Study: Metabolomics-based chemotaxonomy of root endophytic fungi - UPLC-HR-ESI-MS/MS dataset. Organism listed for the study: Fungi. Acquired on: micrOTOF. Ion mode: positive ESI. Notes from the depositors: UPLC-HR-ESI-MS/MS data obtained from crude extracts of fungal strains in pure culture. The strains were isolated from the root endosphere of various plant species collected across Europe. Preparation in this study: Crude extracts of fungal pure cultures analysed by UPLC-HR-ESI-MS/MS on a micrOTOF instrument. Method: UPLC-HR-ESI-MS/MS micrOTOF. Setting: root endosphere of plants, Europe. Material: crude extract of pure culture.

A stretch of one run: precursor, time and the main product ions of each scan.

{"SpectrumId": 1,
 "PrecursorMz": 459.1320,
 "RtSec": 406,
 "peaks": [[411.7641, 292], [411.6867, 481], [411.6610, 275], [406.0491, 206], [366.0803, 206], [321.0304, 223], [293.0276, 223], [267.0907, 271], [252.0913, 236], [251.0940, 1000], [211.1401, 223], [190.0540, 236], [189.0485, 288], [163.0366, 262]]}

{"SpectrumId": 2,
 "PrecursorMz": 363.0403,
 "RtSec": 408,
 "peaks": [[211.1309, 428], [200.0944, 416], [183.1142, 636], [183.1056, 649], [157.0990, 649], [157.0911, 532], [144.0869, 442], [131.0911, 455], [131.0839, 1000], [131.0766, 987], [131.0693, 442], [119.0834, 416], [113.0965, 416], [106.0701, 403]]}

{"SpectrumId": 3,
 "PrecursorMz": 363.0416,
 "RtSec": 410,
 "peaks": [[319.1669, 522], [213.1289, 522], [213.1196, 821], [213.1103, 537], [208.1240, 552], [197.0694, 567], [184.1297, 806], [184.1211, 1000], [184.1125, 746], [157.0990, 552], [157.0911, 612], [122.1032, 537], [122.0962, 567], [119.0834, 537]]}

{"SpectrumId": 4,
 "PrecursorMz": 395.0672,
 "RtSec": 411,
 "peaks": [[364.0417, 358], [363.0487, 610], [335.0400, 593], [275.0162, 342], [265.0396, 398], [241.1410, 398], [190.0628, 1000], [189.0485, 797], [167.0754, 301], [162.1215, 301], [159.0311, 317], [149.0150, 439], [146.0374, 415], [129.0630, 293]]}

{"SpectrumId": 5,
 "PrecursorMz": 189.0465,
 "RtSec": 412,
 "peaks": [[173.0968, 248], [159.0872, 316], [146.0605, 256], [133.0251, 222], [132.1038, 197], [119.0834, 727], [118.0392, 256], [117.0683, 658], [109.0339, 367], [106.0701, 222], [105.0718, 1000], [101.0616, 197], [99.9728, 256], [99.9664, 197]]}

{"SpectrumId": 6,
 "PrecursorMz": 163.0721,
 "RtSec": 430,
 "peaks": [[134.0967, 1000], [121.0807, 606], [120.0556, 909], [116.0672, 970]]}

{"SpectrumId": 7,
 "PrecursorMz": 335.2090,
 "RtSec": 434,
 "peaks": [[160.1222, 396], [160.1142, 465], [128.0621, 386], [121.0318, 555], [121.0248, 515], [114.0982, 436], [114.0915, 376], [102.1370, 683], [102.1306, 990], [102.1242, 1000], [102.1178, 564], [95.0935, 653], [95.0873, 1000], [95.0811, 842]]}

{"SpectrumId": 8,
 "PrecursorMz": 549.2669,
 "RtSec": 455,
 "peaks": [[549.2628, 833], [411.6867, 1000], [411.6609, 800], [295.1950, 458], [228.1834, 792], [228.1738, 842], [227.1867, 608], [227.1772, 575], [187.1496, 642], [187.1409, 775], [109.1069, 492], [102.1306, 725], [102.1242, 992], [102.1178, 858]]}

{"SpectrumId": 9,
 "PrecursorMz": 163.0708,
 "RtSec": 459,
 "peaks": [[145.0567, 1000], [125.0968, 216], [121.1227, 567]]}

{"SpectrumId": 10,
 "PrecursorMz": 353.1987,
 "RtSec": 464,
 "peaks": [[183.0712, 487], [175.1500, 797], [173.1302, 595], [170.1100, 581], [160.1142, 865], [150.1334, 487], [149.1390, 743], [147.1139, 729], [146.1065, 487], [145.0950, 878], [144.0869, 514], [138.1348, 662], [107.0798, 662], [106.0701, 1000]]}

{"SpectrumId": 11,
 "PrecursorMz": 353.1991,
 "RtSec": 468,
 "peaks": [[214.1592, 634], [200.1483, 642], [187.1409, 650], [170.1100, 854], [170.1017, 1000], [170.0934, 618], [169.1009, 642], [169.0927, 699], [158.0954, 650], [147.1216, 626], [147.1139, 805], [121.0947, 642], [95.0873, 602], [95.0811, 683]]}

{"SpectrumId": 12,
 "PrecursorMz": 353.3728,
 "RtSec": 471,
 "peaks": [[281.0310, 1000], [212.1472, 697], [195.0774, 697], [188.1414, 724], [187.0975, 526], [174.1260, 566], [172.1122, 803], [159.1032, 724], [158.1034, 737], [148.0783, 697], [146.0988, 947], [131.0838, 987], [108.0877, 579], [107.0798, 697]]}

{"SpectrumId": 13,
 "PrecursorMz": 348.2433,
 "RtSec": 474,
 "peaks": [[229.1822, 319], [213.1659, 351], [197.1140, 432], [197.0872, 351], [173.1218, 557], [161.0961, 389], [160.1222, 313], [159.1032, 351], [157.0990, 1000], [147.1139, 341], [147.0754, 465], [131.0838, 535], [119.0834, 530], [105.0652, 449]]}

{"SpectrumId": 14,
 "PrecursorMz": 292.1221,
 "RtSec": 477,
 "peaks": [[289.2780, 203], [227.0336, 188], [162.0649, 268], [158.0715, 239], [148.1170, 181], [147.1139, 217], [133.9644, 217], [133.0984, 384], [119.0834, 580], [109.0936, 457], [107.0798, 181], [105.0717, 420], [102.1242, 1000], [95.0501, 210]]}

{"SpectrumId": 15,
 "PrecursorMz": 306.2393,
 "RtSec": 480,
 "peaks": [[251.1745, 444], [209.1147, 347], [169.0927, 472], [159.0712, 292], [145.0567, 417], [135.1062, 319], [134.1041, 458], [133.9717, 500], [130.0606, 375], [129.0702, 444], [109.0273, 417], [105.0652, 1000]]}

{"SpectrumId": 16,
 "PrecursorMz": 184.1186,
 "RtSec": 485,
 "peaks": [[169.0927, 234], [155.0838, 255], [154.0731, 752], [153.0657, 1000], [142.0813, 200], [142.0586, 221], [141.0612, 441], [129.0702, 407], [128.0621, 407], [127.0507, 248], [103.1278, 172], [102.1177, 234], [102.0921, 303], [102.0792, 310]]}

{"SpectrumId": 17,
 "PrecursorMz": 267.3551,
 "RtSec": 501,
 "peaks": [[225.1523, 423], [183.1141, 1000], [169.0927, 530], [156.0899, 354], [155.0838, 609], [131.0838, 567], [120.0904, 330], [119.0834, 312], [105.0652, 293], [102.1242, 423], [98.9909, 479], [98.9846, 870], [98.9783, 856], [98.9720, 488]]}

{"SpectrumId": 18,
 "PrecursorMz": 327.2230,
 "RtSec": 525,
 "peaks": [[227.1771, 439], [211.1400, 507], [185.1479, 521], [185.1307, 473], [183.1141, 771], [171.1138, 1000], [157.1069, 764], [149.1235, 419], [145.0949, 939], [135.1135, 831], [133.0984, 771], [119.0903, 547], [105.0717, 466], [95.0872, 426]]}

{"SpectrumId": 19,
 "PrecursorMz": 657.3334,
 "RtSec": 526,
 "peaks": [[411.7639, 436], [411.6866, 679], [411.6608, 558], [324.2588, 527], [313.2041, 1000], [288.0910, 370], [283.1109, 382], [228.1833, 509], [227.1771, 873], [216.0967, 376], [173.1301, 370], [171.1138, 461], [116.0672, 364], [107.0798, 891]]}

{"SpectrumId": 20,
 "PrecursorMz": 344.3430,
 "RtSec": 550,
 "peaks": [[344.3455, 1000], [301.3151, 164], [300.3237, 220], [300.2907, 140], [268.2856, 240], [171.1137, 172], [156.0898, 180], [145.0949, 292], [143.0899, 180], [120.1043, 844], [111.0793, 160], [109.1002, 128], [107.0798, 292], [102.0856, 488]]}

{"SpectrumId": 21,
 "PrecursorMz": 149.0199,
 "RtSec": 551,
 "peaks": [[125.1110, 696], [122.0470, 609], [122.0400, 1000], [122.0330, 739]]}

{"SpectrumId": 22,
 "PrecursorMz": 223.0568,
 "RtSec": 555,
 "peaks": [[211.0201, 137], [209.0045, 426], [207.0351, 219], [195.1128, 142], [192.9895, 148], [192.0026, 295], [190.9919, 1000], [150.9828, 131], [134.0526, 158], [133.0764, 158], [119.0418, 224], [107.0863, 148], [97.9259, 120], [97.9196, 131]]}

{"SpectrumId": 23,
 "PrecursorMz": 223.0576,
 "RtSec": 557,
 "peaks": [[209.0044, 1000], [207.0259, 585], [206.0949, 329], [191.9938, 817], [190.9832, 854], [171.1054, 537], [156.0978, 488], [142.0737, 415], [133.0031, 342], [119.0833, 390], [116.9858, 354], [115.9645, 366], [114.9478, 756], [111.0391, 378]]}

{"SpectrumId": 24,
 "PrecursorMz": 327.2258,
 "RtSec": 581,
 "peaks": [[187.1322, 532], [187.1235, 436], [171.1220, 798], [171.1137, 1000], [171.1054, 627], [157.1069, 436], [157.0990, 915], [157.0910, 766], [145.1026, 553], [145.0949, 489], [109.1068, 447], [109.1002, 511], [95.0872, 585], [95.0810, 564]]}

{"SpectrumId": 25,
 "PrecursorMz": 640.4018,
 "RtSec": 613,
 "peaks": [[610.3663, 317], [463.9554, 279], [411.7638, 539], [411.6865, 1000], [411.6607, 808], [323.1731, 317], [314.1827, 365], [229.1340, 289], [215.1268, 336], [214.1405, 961], [197.1317, 394], [196.1521, 289], [171.1054, 308], [171.0389, 308]]}

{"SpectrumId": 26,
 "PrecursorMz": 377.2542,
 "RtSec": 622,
 "peaks": [[264.2336, 483], [212.1378, 348], [175.1163, 483], [173.1217, 371], [172.0704, 360], [171.1137, 360], [110.0975, 686], [109.1002, 382], [102.1305, 427], [95.0934, 427], [95.0872, 820], [95.0810, 1000], [95.0748, 697], [95.0686, 348]]}

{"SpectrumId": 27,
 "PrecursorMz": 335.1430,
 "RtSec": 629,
 "peaks": [[185.0096, 549], [171.0971, 527], [160.9751, 626], [159.1111, 714], [158.9750, 1000], [156.9716, 571], [154.9493, 670], [147.1138, 549], [136.9876, 670], [130.9965, 539], [128.9836, 539], [122.9749, 571], [96.0869, 517], [96.0807, 494]]}

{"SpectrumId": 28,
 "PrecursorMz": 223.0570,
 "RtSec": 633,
 "peaks": [[211.0108, 481], [209.0044, 926], [207.0259, 519], [192.9895, 519], [190.9919, 1000], [171.1220, 574], [156.0819, 796], [149.0304, 500], [136.9728, 389], [121.0597, 444], [118.9655, 629], [115.9577, 463], [105.0326, 481]]}

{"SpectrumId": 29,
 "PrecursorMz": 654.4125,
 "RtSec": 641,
 "peaks": [[649.9797, 487], [649.8825, 406], [649.8501, 595], [411.7638, 297], [411.6865, 378], [411.6607, 1000], [299.0483, 243], [200.1662, 236], [200.1572, 270], [196.1432, 250], [196.1343, 432], [196.1254, 466], [196.1165, 304], [155.1312, 291]]}

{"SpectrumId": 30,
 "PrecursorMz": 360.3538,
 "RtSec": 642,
 "peaks": [[324.3387, 353], [281.0415, 392], [269.2955, 961], [268.2855, 882], [227.8859, 314], [173.0966, 333], [157.0989, 569], [147.1138, 588], [140.8199, 314], [120.0625, 1000], [107.0863, 588], [95.0872, 451], [95.0810, 392]]}

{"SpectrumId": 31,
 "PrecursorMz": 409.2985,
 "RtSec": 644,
 "peaks": [[363.2663, 387], [173.0966, 438], [173.0883, 387], [173.0799, 488], [173.0716, 413], [159.1111, 600], [159.1031, 550], [129.0701, 462], [129.0629, 488], [102.1305, 575], [102.1241, 550], [95.0872, 675], [95.0810, 1000], [95.0748, 675]]}

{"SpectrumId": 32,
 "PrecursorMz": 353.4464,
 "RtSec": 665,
 "peaks": [[224.0386, 513], [224.0291, 681], [224.0196, 462], [123.1157, 428], [109.1068, 588], [109.1002, 824], [109.0935, 588], [96.0993, 504], [96.0931, 529], [96.0869, 496], [96.0807, 479], [95.0934, 571], [95.0872, 1000], [95.0810, 840]]}

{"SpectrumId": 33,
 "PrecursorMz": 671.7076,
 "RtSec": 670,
 "peaks": [[649.8500, 952], [411.7637, 810], [411.6864, 857], [411.6606, 1000], [340.2797, 583], [337.1705, 595], [337.1588, 702], [313.2714, 679], [313.2602, 607], [310.0871, 619], [135.1208, 548], [135.1135, 524], [133.0836, 667], [133.0763, 607]]}

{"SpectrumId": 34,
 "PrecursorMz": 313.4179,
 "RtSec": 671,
 "peaks": [[149.1234, 181], [131.0838, 201], [131.0765, 209], [130.0677, 177], [130.0605, 217], [123.0735, 153], [105.0717, 153], [102.1369, 349], [102.1305, 827], [102.1241, 1000], [102.1177, 630], [102.1113, 249], [95.0872, 265], [95.0810, 249]]}

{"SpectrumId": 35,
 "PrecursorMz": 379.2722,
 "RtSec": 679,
 "peaks": [[252.1920, 645], [252.1819, 989], [252.1718, 1000], [252.1617, 742], [251.1643, 516], [237.1534, 624], [216.0126, 602], [216.0033, 677], [157.0989, 527], [143.0899, 505], [143.0823, 807], [143.0747, 667], [109.1002, 709], [95.0810, 516]]}

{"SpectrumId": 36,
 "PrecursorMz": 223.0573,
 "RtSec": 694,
 "peaks": [[210.0155, 318], [209.0135, 197], [207.0258, 341], [194.9974, 235], [191.9937, 409], [190.9919, 1000], [190.0188, 189], [133.0031, 174], [123.1157, 189], [116.9720, 265]]}

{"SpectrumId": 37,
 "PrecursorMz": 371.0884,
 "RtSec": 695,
 "peaks": [[321.0757, 205], [285.0161, 195], [285.0054, 310], [284.9947, 250], [281.0627, 195], [281.0521, 200], [267.0075, 500], [266.9971, 915], [266.9867, 1000], [266.9763, 505], [119.0833, 220], [97.1043, 250], [97.0980, 420], [97.0918, 345]]}

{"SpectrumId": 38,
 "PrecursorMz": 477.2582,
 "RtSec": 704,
 "peaks": [[411.7637, 500], [411.6864, 1000], [411.6606, 714], [363.3026, 366], [363.2904, 420], [195.0506, 402], [195.0417, 768], [195.0329, 723], [183.0109, 366], [171.0223, 464], [171.0140, 544], [171.0057, 348], [133.0910, 348], [133.0836, 339]]}

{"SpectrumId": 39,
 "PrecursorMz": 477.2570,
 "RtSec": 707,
 "peaks": [[413.2342, 543], [413.2213, 576], [411.7637, 652], [411.6864, 826], [411.6606, 1000], [395.2183, 370], [395.2056, 511], [395.1930, 359], [264.2541, 359], [198.9908, 315], [176.9701, 391], [169.0182, 402], [129.0701, 348], [97.0918, 337]]}

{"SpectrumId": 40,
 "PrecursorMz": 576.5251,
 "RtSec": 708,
 "peaks": [[559.5806, 287], [559.5656, 235], [411.7637, 441], [411.6864, 1000], [411.6606, 743], [382.2957, 279], [335.9704, 235], [262.2550, 331], [262.2448, 544], [262.2345, 427], [194.1116, 243], [102.1305, 404], [102.1241, 485], [102.1177, 309]]}

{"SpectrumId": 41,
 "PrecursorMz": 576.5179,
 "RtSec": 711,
 "peaks": [[411.7637, 661], [411.6864, 917], [411.6606, 881], [262.2653, 395], [262.2550, 661], [262.2448, 954], [262.2345, 1000], [262.2242, 661], [132.0964, 395], [123.1157, 605], [123.1087, 560], [95.0872, 716], [95.0810, 761], [95.0748, 376]]}

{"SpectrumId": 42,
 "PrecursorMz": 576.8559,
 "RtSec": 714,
 "peaks": [[454.1715, 367], [411.7637, 477], [411.6864, 954], [411.6606, 771], [282.2885, 330], [262.2653, 504], [262.2550, 981], [262.2448, 1000], [262.2345, 459], [165.0864, 349], [121.0946, 596], [121.0876, 532], [95.0872, 542], [95.0810, 615]]}

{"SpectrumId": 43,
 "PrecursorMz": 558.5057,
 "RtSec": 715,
 "peaks": [[486.8295, 416], [411.7637, 475], [411.7379, 475], [411.6864, 1000], [411.6606, 555], [395.2056, 525], [395.1930, 406], [282.2779, 634], [282.2672, 703], [282.2565, 515], [181.0230, 446], [181.0145, 505], [102.1305, 505], [102.1241, 564]]}

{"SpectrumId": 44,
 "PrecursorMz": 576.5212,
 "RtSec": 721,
 "peaks": [[553.6022, 237], [411.7637, 395], [411.6863, 684], [411.6606, 1000], [409.2159, 290], [276.2813, 250], [276.2707, 500], [276.2602, 572], [276.2496, 434], [262.2448, 276], [262.2345, 237], [181.0316, 263], [181.0230, 309], [111.1127, 243]]}

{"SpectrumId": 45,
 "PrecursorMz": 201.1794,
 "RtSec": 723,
 "peaks": [[146.9674, 367], [146.9597, 733], [146.9520, 567], [107.0929, 633], [107.0863, 1000], [107.0797, 633], [95.0934, 333], [95.0872, 700], [95.0810, 800], [95.0748, 333]]}

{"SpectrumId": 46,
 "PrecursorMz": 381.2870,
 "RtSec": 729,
 "peaks": [[251.1743, 635], [251.1642, 554], [216.0219, 595], [157.1069, 554], [157.0989, 892], [157.0909, 635], [102.1305, 595], [97.1043, 595], [97.0980, 1000], [97.0918, 757], [96.0931, 608], [96.0869, 676], [95.0872, 567], [95.0810, 716]]}

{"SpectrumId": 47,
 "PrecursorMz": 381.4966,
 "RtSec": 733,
 "peaks": [[216.0126, 597], [216.0033, 597], [212.1562, 552], [197.1227, 746], [197.1138, 642], [197.1049, 492], [183.1140, 866], [183.1054, 1000], [183.0968, 507], [158.1033, 478], [158.0953, 702], [158.0873, 522], [109.1002, 492], [95.0872, 597]]}

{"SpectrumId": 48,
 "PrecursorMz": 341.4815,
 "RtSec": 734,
 "peaks": [[236.1958, 621], [214.8660, 655], [190.0538, 414], [147.0907, 862], [107.0797, 1000], [102.1305, 896], [96.0993, 552], [96.0931, 896], [96.0869, 655]]}

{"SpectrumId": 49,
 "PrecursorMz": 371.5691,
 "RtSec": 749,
 "peaks": [[285.0053, 447], [284.0519, 294], [283.0359, 341], [282.0538, 318], [269.0037, 1000], [267.9942, 376], [266.9867, 682], [265.0083, 306], [249.1653, 271], [167.0588, 412], [149.0613, 412], [149.0458, 612], [109.0603, 353], [102.1241, 341]]}

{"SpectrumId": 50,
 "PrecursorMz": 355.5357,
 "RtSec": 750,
 "peaks": [[312.9342, 364], [312.8893, 364], [225.0283, 515], [224.0290, 727], [157.0909, 970], [149.0536, 970], [125.1536, 364], [107.9688, 788], [102.1241, 606], [102.0984, 1000]]}

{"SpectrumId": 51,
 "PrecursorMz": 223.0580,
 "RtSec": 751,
 "peaks": [[210.9554, 722], [210.9461, 722], [156.0977, 944], [156.0898, 889], [121.0247, 778], [121.0177, 667], [105.0716, 528], [105.0651, 667], [98.9592, 667], [96.9541, 611], [96.9479, 1000], [96.9416, 889], [96.9354, 833], [96.9291, 667]]}

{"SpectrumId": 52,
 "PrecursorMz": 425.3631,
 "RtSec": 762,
 "peaks": [[411.6863, 531], [411.6605, 490], [149.1234, 525], [135.1060, 525], [133.1056, 500], [133.0983, 627], [125.0967, 679], [125.0896, 1000], [125.0825, 811], [123.1087, 479], [121.1016, 551], [97.0980, 556], [97.0918, 536], [95.0810, 541]]}

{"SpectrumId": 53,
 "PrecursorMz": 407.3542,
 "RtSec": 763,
 "peaks": [[328.8953, 720], [163.1418, 580], [150.0166, 720], [150.0088, 720], [149.0148, 640], [137.1288, 580], [121.1225, 840], [121.1156, 880], [121.1086, 900], [121.1016, 640], [102.1241, 580], [95.0934, 620], [95.0872, 1000], [95.0810, 880]]}

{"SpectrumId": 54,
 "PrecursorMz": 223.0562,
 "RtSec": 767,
 "peaks": [[209.0043, 876], [207.0167, 395], [192.9894, 321], [191.0006, 1000], [162.9877, 370], [151.0373, 407], [136.0822, 333], [119.0070, 247]]}

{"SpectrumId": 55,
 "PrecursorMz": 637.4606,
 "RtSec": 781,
 "peaks": [[637.4594, 1000], [633.4890, 183], [603.5441, 183], [411.7636, 434], [411.6863, 503], [411.6605, 571], [339.2962, 189], [339.2845, 360], [339.2728, 446], [339.2611, 257], [291.2579, 183], [123.1157, 183], [119.0902, 234], [119.0833, 194]]}

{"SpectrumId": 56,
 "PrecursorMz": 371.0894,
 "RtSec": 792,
 "peaks": [[368.3923, 297], [284.9946, 328], [281.0414, 328], [266.9866, 703], [265.0289, 484], [250.9730, 625], [225.0092, 312], [151.1310, 203], [147.0675, 484], [103.1213, 359], [103.0697, 250], [102.1305, 1000]]}

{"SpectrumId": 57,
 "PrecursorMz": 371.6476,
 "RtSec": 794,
 "peaks": [[299.0921, 197], [285.0053, 591], [281.0307, 364], [267.0074, 1000], [266.1467, 333], [250.1587, 379], [185.1046, 455], [155.8994, 242], [102.1241, 864]]}

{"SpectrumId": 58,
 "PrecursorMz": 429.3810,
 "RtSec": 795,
 "peaks": [[411.7636, 461], [411.6863, 1000], [411.6605, 885], [411.3513, 327], [253.1812, 298], [220.1957, 308], [175.1078, 356], [175.0994, 365], [161.1282, 365], [161.1201, 490], [161.1121, 317], [122.1030, 317], [122.0960, 308], [95.0748, 317]]}

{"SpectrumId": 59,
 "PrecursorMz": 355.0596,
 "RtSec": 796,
 "peaks": [[268.9620, 355], [267.0074, 422], [212.2395, 778], [133.0397, 444], [102.1241, 1000]]}

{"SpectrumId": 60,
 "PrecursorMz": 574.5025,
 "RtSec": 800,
 "peaks": [[571.4360, 960], [539.5120, 201], [411.7636, 506], [411.6863, 598], [411.6605, 529], [359.3187, 218], [280.2541, 253], [277.2956, 184], [277.2533, 230], [277.2110, 316], [276.2601, 1000], [221.0636, 213], [163.1337, 213], [95.0810, 207]]}

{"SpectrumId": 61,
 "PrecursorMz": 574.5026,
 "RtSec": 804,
 "peaks": [[572.4385, 362], [571.4360, 1000], [411.7636, 272], [411.6863, 375], [411.6605, 392], [281.2437, 179], [280.2434, 298], [277.2744, 192], [276.2707, 753], [269.2537, 268], [259.2399, 247], [133.1056, 153], [132.0891, 149], [98.0956, 149]]}

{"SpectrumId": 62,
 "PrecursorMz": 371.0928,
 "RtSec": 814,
 "peaks": [[368.3801, 182], [357.0589, 124], [299.0481, 220], [286.0033, 302], [285.0053, 387], [281.0414, 325], [266.9970, 1000], [252.9590, 187], [191.8617, 153], [152.0223, 129], [151.0529, 124], [149.0380, 230], [147.0675, 139], [102.1305, 234]]}

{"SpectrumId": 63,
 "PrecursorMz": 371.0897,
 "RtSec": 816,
 "peaks": [[339.0506, 264], [285.0160, 347], [284.0197, 223], [282.0431, 380], [281.0414, 769], [268.9932, 240], [268.2542, 240], [267.9942, 421], [266.9970, 1000], [265.0082, 298], [250.9529, 289], [223.0510, 240], [176.0671, 223], [147.0829, 223]]}

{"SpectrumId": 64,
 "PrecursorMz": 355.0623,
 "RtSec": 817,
 "peaks": [[313.1702, 203], [285.1554, 441], [285.0053, 542], [269.9524, 458], [267.9942, 305], [267.0385, 407], [266.9970, 1000], [142.1493, 322]]}

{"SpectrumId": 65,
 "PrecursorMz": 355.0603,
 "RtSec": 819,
 "peaks": [[284.9945, 452], [268.9932, 839], [266.9866, 581], [247.1143, 645], [174.9733, 1000], [155.8994, 516], [125.1109, 387], [111.1127, 839], [102.1305, 613]]}
